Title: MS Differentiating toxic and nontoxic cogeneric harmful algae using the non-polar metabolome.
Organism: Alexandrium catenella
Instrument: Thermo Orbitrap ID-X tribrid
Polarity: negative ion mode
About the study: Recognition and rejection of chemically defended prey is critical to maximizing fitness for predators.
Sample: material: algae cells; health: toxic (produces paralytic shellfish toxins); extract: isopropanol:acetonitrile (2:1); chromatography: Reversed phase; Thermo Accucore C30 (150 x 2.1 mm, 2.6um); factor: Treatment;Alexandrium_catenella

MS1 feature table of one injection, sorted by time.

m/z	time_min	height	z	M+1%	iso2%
437.023	8.11	1.6e5	-	-	-
226.995	8.11	1.1e5	-	-	-
1456.029	8.11	2.4e5	1	73	44
291.008	8.11	1.5e5	-	-	-
209.004	8.15	7.5e4	-	-	-
1076.801	8.16	8.1e4	-	-	-
1075.798	8.16	7.2e4	-	-	-
469.030	8.18	1.3e5	-	-	-
387.026	8.18	1.2e5	-	-	-
351.008	8.19	8.2e4	-	-	-
383.014	8.19	6.9e4	-	-	-
303.007	8.20	7.6e4	-	-	-
384.935	8.21	1.4e5	-	-	-
241.011	8.22	1.0e5	-	-	-
415.021	8.22	7.7e4	-	-	-
303.057	8.24	1.5e5	-	-	-
218.989	8.24	7.5e4	-	-	-
949.751	8.27	2.7e5	1	64	20
975.766	8.27	1.1e5	1	68	27
923.735	8.30	7.4e4	1	60	-
257.052	8.32	2.8e5	-	-	-
273.017	8.32	9.6e4	-	-	-
276.992	8.34	1.2e5	-	-	-
305.023	8.34	8.1e4	-	-	-
509.025	8.35	7.6e4	-	-	-
647.051	8.36	7.7e4	-	-	-
356.998	8.38	8.2e4	-	-	-
401.005	8.38	8.2e4	-	-	-
452.923	8.38	1.9e5	-	-	-
351.008	8.38	8.5e4	-	-	-
520.911	8.38	7.2e4	-	-	-
384.935	8.39	2.0e5	-	-	-
593.082	8.39	8.7e4	-	-	-
551.033	8.41	9.0e4	-	-	-
236.996	8.43	7.2e4	-	-	-
257.052	8.44	2.5e5	-	-	-
433.048	8.44	7.2e4	-	-	-
875.735	8.46	1.8e5	1	62	22
849.719	8.48	8.2e4	1	82	-
303.057	8.52	9.5e4	-	-	-
